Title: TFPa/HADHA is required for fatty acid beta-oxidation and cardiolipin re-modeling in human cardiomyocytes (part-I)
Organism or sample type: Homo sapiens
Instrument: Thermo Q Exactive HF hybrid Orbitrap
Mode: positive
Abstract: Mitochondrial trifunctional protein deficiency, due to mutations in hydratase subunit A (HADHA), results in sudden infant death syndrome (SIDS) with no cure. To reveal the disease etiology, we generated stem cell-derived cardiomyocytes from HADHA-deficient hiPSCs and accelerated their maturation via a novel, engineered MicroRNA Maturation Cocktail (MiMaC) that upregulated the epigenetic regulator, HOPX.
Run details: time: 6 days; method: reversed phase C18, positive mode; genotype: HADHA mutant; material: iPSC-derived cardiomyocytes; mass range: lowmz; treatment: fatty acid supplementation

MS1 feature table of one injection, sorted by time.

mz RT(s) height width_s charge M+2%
734.605 362 3.7e5 5 - -
214.147 362 1.6e5 9 - -
197.407 362 1.6e6 4 - -
780.591 362 1.1e6 4 1 -
1193.410 362 3.0e5 3 2 -
791.562 362 1.7e5 3 - -
808.092 362 1.6e5 4 - -
826.632 363 1.2e6 4 - -
184.073 363 8.7e5 4 - -
638.655 363 8.5e5 4 1 -
740.559 363 6.5e5 4 - -
652.673 363 3.6e5 4 - -
827.577 363 3.4e5 5 - -
823.605 363 1.8e5 4 2 -
864.648 365 1.2e6 3 1 29
551.632 365 8.9e5 4 - -
192.639 365 7.8e5 4 - -
827.634 365 5.7e5 5 - -
629.550 365 5.2e5 3 1 -
192.644 365 4.9e5 4 - -
203.654 365 4.3e5 5 - -
192.890 365 3.9e5 3 - -
596.609 365 3.6e5 3 - -
741.561 365 3.0e5 3 - -
203.660 365 2.8e5 5 - -
857.675 365 2.6e5 3 - -
203.905 365 2.6e5 5 - -
813.118 365 2.3e5 3 - -
192.895 365 2.2e5 3 - -
203.911 365 1.8e5 4 - -
716.559 365 6.0e5 4 1 -
1072.307 365 5.1e5 3 1 91
230.140 365 3.7e5 29 - -
214.032 365 2.1e5 3 - -
839.634 366 4.9e5 4 - -
212.074 366 2.8e5 4 - -
680.482 366 2.3e5 4 - -
214.148 366 2.0e5 5 - -
814.539 367 4.4e5 6 1 -
655.470 367 1.9e5 2 - -
790.559 367 1.7e5 3 - -
836.614 368 1.7e6 7 1 -
639.496 368 1.5e6 3 1 10
820.619 368 9.2e5 4 1 -
662.571 368 5.8e5 3 1 -
579.535 368 1.8e5 3 - -
785.587 368 1.6e5 3 - -
200.192 368 1.6e5 5 - -
764.517 368 5.0e5 3 1 -
777.620 368 3.1e5 5 - -
762.657 368 2.8e5 5 - -
590.483 368 1.7e5 4 - -
326.223 369 1.9e5 4 - -
121.028 369 1.6e5 3 - -
684.203 369 1.9e6 3 1 48
604.506 369 3.4e5 4 1 -
414.270 369 2.9e5 4 - -
708.511 369 2.0e5 3 1 -
301.194 369 1.8e5 5 - -
776.616 369 5.5e5 6 - -
667.671 369 5.1e5 4 1 -
589.481 369 4.3e5 5 - -
779.577 369 3.1e5 4 - -
837.684 369 2.6e5 5 1 -
611.609 369 2.5e5 4 - -
317.115 369 2.0e5 5 - -
625.601 369 1.5e5 3 1 -
1154.076 370 1.7e6 3 1 31
665.511 370 1.4e6 4 1 11
818.601 370 4.6e5 6 1 -
787.668 370 4.1e5 6 - -
846.635 370 3.8e5 3 1 -
166.098 370 3.2e5 193 - -
681.485 370 2.6e5 4 - -
891.667 370 2.2e5 6 - -
130.164 370 2.1e5 5 - -
653.656 370 1.0e6 4 1 12
610.588 370 7.1e5 4 1 -
761.652 370 5.8e5 6 - -
778.616 370 5.4e5 3 1 -
688.588 370 4.4e5 4 1 -
371.240 370 2.3e5 6 - -
750.558 370 2.3e5 7 - -
226.217 370 2.2e5 8 - -
890.663 371 3.6e5 7 - -
756.635 371 2.2e5 4 - -
214.033 372 2.4e5 6 - -
142.004 372 2.2e5 11 - -
149.016 372 1.8e5 8 - -
338.342 372 1.6e5 6 - -
214.109 372 2.6e5 4 - -
550.556 373 1.6e6 3 - -
236.168 373 7.7e5 26 - -
186.639 373 7.5e5 3 - -
605.550 373 7.1e5 3 1 -
584.525 373 6.6e5 9 1 -
716.559 373 6.2e5 4 1 -
686.572 373 5.1e5 4 - -
186.644 373 4.8e5 3 - -
188.640 373 4.6e5 3 - -
